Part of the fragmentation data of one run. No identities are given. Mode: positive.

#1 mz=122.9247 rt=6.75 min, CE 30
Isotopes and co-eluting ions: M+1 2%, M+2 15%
strong (>30%): 80.0497 114.5674

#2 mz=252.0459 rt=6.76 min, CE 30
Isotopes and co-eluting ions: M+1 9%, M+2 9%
strong (>30%): 54.9579 56.0043 96.0811 105.0338 138.1281

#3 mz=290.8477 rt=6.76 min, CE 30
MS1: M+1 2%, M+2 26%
strong (>30%): 122.9247
medium (5-30%): 206.8861

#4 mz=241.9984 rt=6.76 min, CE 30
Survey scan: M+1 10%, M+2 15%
strong (>30%): 241.9983

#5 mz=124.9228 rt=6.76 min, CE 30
strong (>30%): 81.0449
medium (5-30%): 82.0652
weak (<5%): 83.0606 106.8984

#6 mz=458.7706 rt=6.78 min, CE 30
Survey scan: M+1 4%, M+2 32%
strong (>30%): 122.9246 206.8862
medium (5-30%): 290.8478
weak (<5%): 214.1125

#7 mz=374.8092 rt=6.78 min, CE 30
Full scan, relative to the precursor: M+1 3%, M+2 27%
strong (>30%): 122.9247 206.8862

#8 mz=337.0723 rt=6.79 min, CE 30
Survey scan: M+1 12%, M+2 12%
strong (>30%): 337.0721
weak (<5%): 273.0735

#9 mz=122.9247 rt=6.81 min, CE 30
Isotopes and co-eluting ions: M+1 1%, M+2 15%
strong (>30%): 72.4642 75.5009 78.1014 81.4384 96.5268 101.0468 102.6864

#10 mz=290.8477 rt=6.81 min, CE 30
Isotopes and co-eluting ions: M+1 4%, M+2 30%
strong (>30%): 122.9247
medium (5-30%): 206.8864

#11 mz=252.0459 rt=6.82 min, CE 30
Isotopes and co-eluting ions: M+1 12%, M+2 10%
strong (>30%): 213.3005
medium (5-30%): 57.5846 64.2844 82.5537 133.6671 152.9976 191.5984

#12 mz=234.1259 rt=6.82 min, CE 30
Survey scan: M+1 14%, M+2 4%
strong (>30%): 69.0701 234.1251
medium (5-30%): 83.9962 88.0212 170.1003

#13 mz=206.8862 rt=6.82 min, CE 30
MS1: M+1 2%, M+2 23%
strong (>30%): 122.9247

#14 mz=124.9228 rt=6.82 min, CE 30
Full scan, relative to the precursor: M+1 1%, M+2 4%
strong (>30%): 82.0653 91.0010 98.9948

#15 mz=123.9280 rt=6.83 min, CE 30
strong (>30%): 51.6828 80.5658 86.5429 90.8711 113.4792

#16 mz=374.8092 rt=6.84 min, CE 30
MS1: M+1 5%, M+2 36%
strong (>30%): 122.9247 206.8862
weak (<5%): 213.3083

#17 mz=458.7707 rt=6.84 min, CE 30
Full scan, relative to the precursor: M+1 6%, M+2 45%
strong (>30%): 122.9246 206.8861
medium (5-30%): 290.8474

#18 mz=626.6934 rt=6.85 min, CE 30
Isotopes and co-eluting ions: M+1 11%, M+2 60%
strong (>30%): 122.9246 206.8862 290.8475
weak (<5%): 374.8087

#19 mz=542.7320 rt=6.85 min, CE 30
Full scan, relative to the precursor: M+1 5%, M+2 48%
strong (>30%): 122.9246 206.8861 290.8474

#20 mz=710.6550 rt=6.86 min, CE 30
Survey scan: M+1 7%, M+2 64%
strong (>30%): 122.9246 206.8862 290.8475
medium (5-30%): 374.8096
weak (<5%): 458.7703

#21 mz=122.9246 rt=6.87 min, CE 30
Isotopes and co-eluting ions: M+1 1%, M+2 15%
strong (>30%): 51.9706 60.1200 65.9769 87.5431 88.2403 101.9222

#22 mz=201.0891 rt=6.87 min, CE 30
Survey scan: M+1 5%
strong (>30%): 50.2013 56.1654 109.1391 109.2588 162.3028 166.7163 169.7151 196.3886

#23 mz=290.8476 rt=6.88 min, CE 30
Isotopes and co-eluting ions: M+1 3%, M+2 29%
strong (>30%): 122.9246
medium (5-30%): 206.8861

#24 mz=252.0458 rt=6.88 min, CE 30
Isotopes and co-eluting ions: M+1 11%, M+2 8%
strong (>30%): 217.6190
medium (5-30%): 50.1312 55.3712 62.2682 66.1559 72.0809 100.2104 117.6638

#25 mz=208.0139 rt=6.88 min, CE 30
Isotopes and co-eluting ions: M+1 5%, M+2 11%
strong (>30%): 122.9247 123.9282 208.0139
weak (<5%): 86.0599

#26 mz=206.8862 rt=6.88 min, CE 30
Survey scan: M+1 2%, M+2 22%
strong (>30%): 122.9247

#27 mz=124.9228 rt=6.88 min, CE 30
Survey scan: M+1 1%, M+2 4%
strong (>30%): 62.9208 73.8841 77.5097 81.8718 83.6651

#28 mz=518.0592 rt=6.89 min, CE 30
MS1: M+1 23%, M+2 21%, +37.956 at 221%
strong (>30%): 438.1021
medium (5-30%): 242.0617 276.0493

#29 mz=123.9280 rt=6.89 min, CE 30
strong (>30%): 85.9410 106.0558

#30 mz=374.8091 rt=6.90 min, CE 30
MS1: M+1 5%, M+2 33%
strong (>30%): 122.9246 206.8862
weak (<5%): 213.3165

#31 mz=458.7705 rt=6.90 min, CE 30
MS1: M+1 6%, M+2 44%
strong (>30%): 122.9246 206.8862
medium (5-30%): 290.8475

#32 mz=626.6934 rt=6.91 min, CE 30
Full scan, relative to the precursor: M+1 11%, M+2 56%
strong (>30%): 122.9246 206.8861 290.8475
weak (<5%): 374.8102

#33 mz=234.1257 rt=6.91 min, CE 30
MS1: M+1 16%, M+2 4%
strong (>30%): 234.1264
medium (5-30%): 66.9307 132.1107 170.0992

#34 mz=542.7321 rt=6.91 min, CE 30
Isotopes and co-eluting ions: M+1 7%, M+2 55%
strong (>30%): 122.9246 206.8861
medium (5-30%): 290.8475

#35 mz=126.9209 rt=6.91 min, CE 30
strong (>30%): 57.4064 70.5617 84.0809 99.6558 117.5009

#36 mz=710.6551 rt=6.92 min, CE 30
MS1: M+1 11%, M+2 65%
strong (>30%): 122.9247 206.8862 290.8476
weak (<5%): 374.8096 458.7714

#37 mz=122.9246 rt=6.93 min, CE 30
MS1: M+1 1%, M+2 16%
strong (>30%): 57.4649 81.6115 104.1888

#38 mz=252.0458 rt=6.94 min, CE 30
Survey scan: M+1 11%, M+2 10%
strong (>30%): 72.0809 234.1969 235.1800
medium (5-30%): 77.9230 144.8144

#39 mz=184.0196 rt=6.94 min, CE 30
strong (>30%): 179.0190 184.0198

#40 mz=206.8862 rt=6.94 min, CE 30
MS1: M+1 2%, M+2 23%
strong (>30%): 122.9246

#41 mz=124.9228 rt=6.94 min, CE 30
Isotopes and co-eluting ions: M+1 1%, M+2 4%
strong (>30%): 84.3748 85.0924 90.5299 96.1478 121.4573

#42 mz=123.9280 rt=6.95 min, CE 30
strong (>30%): 83.9193 98.0267

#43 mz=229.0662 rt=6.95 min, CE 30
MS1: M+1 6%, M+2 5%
strong (>30%): 116.0706 229.0673
medium (5-30%): 138.9152 181.9116

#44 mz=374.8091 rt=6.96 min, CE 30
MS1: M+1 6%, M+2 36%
strong (>30%): 122.9246 206.8861
weak (<5%): 213.3088

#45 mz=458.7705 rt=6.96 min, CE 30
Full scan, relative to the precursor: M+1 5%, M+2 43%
strong (>30%): 122.9247 206.8862
medium (5-30%): 290.8475

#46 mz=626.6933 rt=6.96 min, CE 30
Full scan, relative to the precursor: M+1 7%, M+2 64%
strong (>30%): 122.9246 206.8862 290.8475
weak (<5%): 374.8095

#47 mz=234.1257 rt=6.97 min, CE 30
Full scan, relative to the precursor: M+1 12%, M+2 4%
strong (>30%): 234.1274
medium (5-30%): 67.0626 79.8812 170.1011 217.8831 217.9038

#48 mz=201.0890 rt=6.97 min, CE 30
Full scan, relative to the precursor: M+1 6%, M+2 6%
strong (>30%): 86.0651

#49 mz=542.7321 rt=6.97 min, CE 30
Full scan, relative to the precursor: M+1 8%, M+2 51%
strong (>30%): 122.9246 206.8861 290.8476

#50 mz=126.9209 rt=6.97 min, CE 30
strong (>30%): 60.0005 69.0259 84.0809

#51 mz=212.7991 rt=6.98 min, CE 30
strong (>30%): 70.0653
medium (5-30%): 58.9836 186.7873

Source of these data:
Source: Arabidopsis thaliana
Acquired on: Thermo Q Exactive HF hybrid Orbitrap
This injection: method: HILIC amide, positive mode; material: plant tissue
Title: Arabidopsis Nit1 knockout metabolomics
Repository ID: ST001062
